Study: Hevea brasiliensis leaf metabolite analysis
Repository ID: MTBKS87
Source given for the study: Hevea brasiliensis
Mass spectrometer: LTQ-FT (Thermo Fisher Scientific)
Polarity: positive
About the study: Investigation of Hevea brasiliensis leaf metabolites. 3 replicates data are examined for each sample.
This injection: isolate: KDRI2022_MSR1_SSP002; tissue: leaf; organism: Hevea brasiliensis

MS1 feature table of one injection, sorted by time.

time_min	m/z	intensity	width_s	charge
49.27	311.995	8.7e3	42	-
49.27	379.039	6.7e3	34	-
49.30	380.032	1.4e4	37	1
49.30	304.641	4.1e3	42	-
49.35	691.404	4.5e3	15	-
49.55	380.033	1.4e4	39	-
49.55	561.818	1.1e4	314	2
49.55	311.995	1.0e4	13	-
49.55	540.612	9.2e3	39	-
49.55	271.188	4.2e3	47	-
49.72	561.840	1.3e4	26	2
49.72	379.039	6.6e3	18	-
49.76	511.210	2.0e4	13	1
49.76	527.184	8.6e3	13	1
49.76	506.254	7.3e3	13	-
49.76	1123.539	3.7e3	33	1
49.85	235.178	2.0e4	31	-
49.89	374.550	3.7e3	114	-
49.94	235.179	1.6e4	14	-
49.94	379.039	5.7e3	14	1
50.07	405.196	6.2e3	13	-
50.15	311.995	2.3e4	11	-
50.15	304.634	2.0e4	18	2
50.15	307.994	1.8e4	19	1
50.15	534.937	5.8e3	8	3
50.15	311.988	5.2e3	19	-
50.18	405.459	1.2e4	30	-
50.18	811.904	9.7e3	25	-
50.18	1217.557	8.4e3	16	1
50.18	626.345	7.2e3	20	1
50.18	405.455	6.8e3	23	-
50.18	608.265	5.3e3	8	-
50.18	203.090	4.7e3	11	-
50.18	405.711	4.7e3	30	-
50.21	305.142	1.0e4	11	-
50.21	555.308	4.6e3	16	-
50.25	609.304	7.9e3	50	-
50.25	397.215	5.1e3	7	-
50.25	808.409	5.0e3	68	-
50.29	405.209	1.2e4	33	-
50.29	203.097	1.1e4	14	-
50.29	397.212	9.6e3	13	-
50.37	309.998	1.6e4	19	-
50.37	203.091	7.3e3	46	3
50.37	607.241	6.3e3	30	1
50.37	612.291	5.5e3	84	-
50.37	611.278	5.1e3	92	-
50.41	626.280	6.6e3	81	1
50.41	579.271	6.2e3	33	1
50.41	822.396	5.8e3	12	-
50.41	635.298	5.5e3	131	-
50.49	308.002	8.7e3	17	-
50.53	203.097	1.4e4	25	-
50.53	810.456	6.8e3	17	-
50.53	203.094	6.2e3	15	-
50.53	610.308	4.2e3	37	-
50.57	818.416	1.1e4	12	2
50.57	553.264	1.1e4	13	3
50.57	826.414	6.8e3	15	2
50.57	817.409	4.0e3	20	-
50.57	834.412	3.7e3	24	2
50.61	1123.648	2.5e4	71	-
50.61	829.391	2.2e4	31	2
50.61	811.904	1.8e4	22	-
50.61	539.604	1.3e4	13	-
50.61	821.392	1.3e4	68	-
50.61	1101.617	1.2e4	163	1
50.61	1101.667	1.1e4	12	-
50.61	405.204	1.0e4	112	-
50.61	359.739	9.5e3	13	-
50.61	269.804	9.3e3	18	-
50.61	539.626	7.7e3	18	-
50.61	829.373	7.7e3	13	2
50.61	203.096	7.7e3	10	3
50.61	680.350	7.5e3	43	1
50.61	359.746	7.2e3	13	-
50.61	570.326	6.8e3	37	-
50.61	625.267	5.8e3	15	-
50.61	829.345	5.3e3	25	-
50.61	818.901	4.3e3	15	-
50.61	780.414	4.0e3	34	-
50.65	397.213	1.8e4	22	1
50.65	304.635	1.6e4	12	-
50.74	397.202	3.9e3	51	1
50.78	304.634	2.5e4	51	-
50.78	397.212	2.4e4	22	-
50.78	625.277	2.2e4	74	-
50.78	405.209	1.5e4	37	-
50.78	405.197	1.4e4	47	-
50.78	832.399	1.4e4	36	2
50.78	405.447	1.3e4	78	-
50.78	405.459	1.3e4	51	-
50.78	631.264	1.3e4	60	1
50.78	309.998	1.1e4	27	-
50.78	610.298	1.1e4	71	-
50.78	821.362	8.1e3	38	2
50.78	609.239	7.7e3	20	1
50.78	203.091	6.3e3	34	3
50.78	304.630	5.9e3	12	-
50.78	304.631	5.9e3	20	-
50.78	405.188	5.1e3	30	2
50.78	405.465	4.7e3	68	-
50.78	679.841	4.6e3	87	-
50.78	405.439	4.4e3	44	-
50.78	270.144	4.0e3	25	3
50.78	203.431	3.8e3	46	-
50.78	623.261	3.7e3	50	-
50.86	539.608	5.1e3	7	-
51.06	224.945	3.9e3	12	-
51.10	304.630	5.5e3	24	-
51.14	304.641	2.1e4	26	-
51.14	405.208	1.6e4	9	2
51.14	305.136	1.5e4	53	-
51.14	405.196	1.4e4	26	2
51.14	812.423	9.8e3	74	-
51.14	579.271	6.6e3	14	-
51.14	203.091	6.3e3	14	-
51.14	611.263	6.2e3	71	-
51.14	802.405	4.6e3	22	-
51.14	818.901	3.9e3	19	-
51.21	625.250	3.8e3	112	1
51.47	203.097	1.5e4	14	-
51.47	405.212	1.2e4	12	-
51.47	308.001	1.1e4	33	-
51.47	810.457	7.3e3	19	-
51.47	1101.670	7.1e3	31	1
51.47	203.094	7.0e3	10	-
51.47	570.326	6.0e3	33	-
51.47	561.848	5.1e3	8	2
51.47	405.217	4.4e3	10	-
51.51	305.136	1.1e4	21	-
51.51	736.885	5.6e3	86	2
51.51	203.425	3.8e3	29	-
51.51	680.340	3.8e3	47	-
51.55	359.742	4.3e3	14	-
51.58	539.606	9.4e3	9	-
51.58	359.736	8.3e3	9	-
51.58	269.805	5.6e3	16	-
51.58	269.810	5.0e3	11	3
51.58	812.406	4.5e3	21	-
51.58	608.243	3.7e3	11	-
51.65	397.212	1.9e4	16	-
51.65	405.208	1.2e4	16	-
51.65	270.133	4.6e3	104	3
51.65	833.397	3.8e3	12	-
51.69	821.909	2.4e4	21	-
51.69	405.447	1.1e4	19	-
51.69	736.382	5.8e3	17	-
51.74	304.640	2.3e4	19	2
51.74	305.136	1.0e4	14	-
51.74	309.998	9.2e3	41	-
51.74	562.341	5.5e3	24	-
51.74	611.279	5.0e3	80	-
51.74	203.425	4.3e3	38	-
51.77	398.216	3.8e3	26	-
51.85	405.206	1.4e4	39	2
51.85	405.197	1.3e4	44	-
51.85	405.459	1.1e4	30	-
51.85	821.894	8.4e3	101	-
51.85	818.401	4.7e3	12	-
51.85	270.300	4.3e3	80	-
51.93	203.097	1.6e4	12	-
51.93	553.598	1.3e4	19	-
51.93	405.212	1.3e4	16	2
51.93	818.416	1.1e4	21	-
51.93	203.095	7.0e3	14	3
51.93	608.275	6.0e3	14	-
51.93	398.216	4.6e3	23	-
51.93	561.850	4.3e3	16	2
51.93	610.309	4.2e3	23	-
51.93	609.314	4.1e3	16	-
51.98	539.607	8.5e3	14	-
51.98	810.340	8.5e3	21	2
51.98	269.804	5.9e3	14	3
51.98	808.409	5.1e3	46	-
51.98	269.806	5.1e3	21	2
51.98	1140.661	4.0e3	16	-
51.98	539.628	3.8e3	11	-
51.98	1127.691	3.8e3	26	-
51.98	215.844	3.8e3	11	-
52.01	308.001	9.6e3	18	-
52.01	203.096	8.1e3	14	-
52.01	203.091	5.9e3	42	3
52.01	801.905	5.6e3	21	-
52.01	539.596	5.3e3	14	-
52.01	609.238	5.1e3	18	-
52.01	405.217	4.3e3	14	-
52.01	632.267	4.2e3	102	1
52.01	405.439	3.9e3	18	-
52.01	610.240	3.9e3	18	-
52.05	359.747	3.9e3	14	-
52.08	397.212	1.8e4	17	-
52.12	405.208	1.4e4	32	-
52.12	607.241	1.1e4	12	1
52.12	607.256	8.7e3	17	1
52.12	305.142	8.5e3	19	-
52.12	305.136	8.5e3	19	-
52.12	826.413	6.2e3	26	-
52.12	405.698	5.2e3	21	-
52.12	818.900	4.9e3	14	-
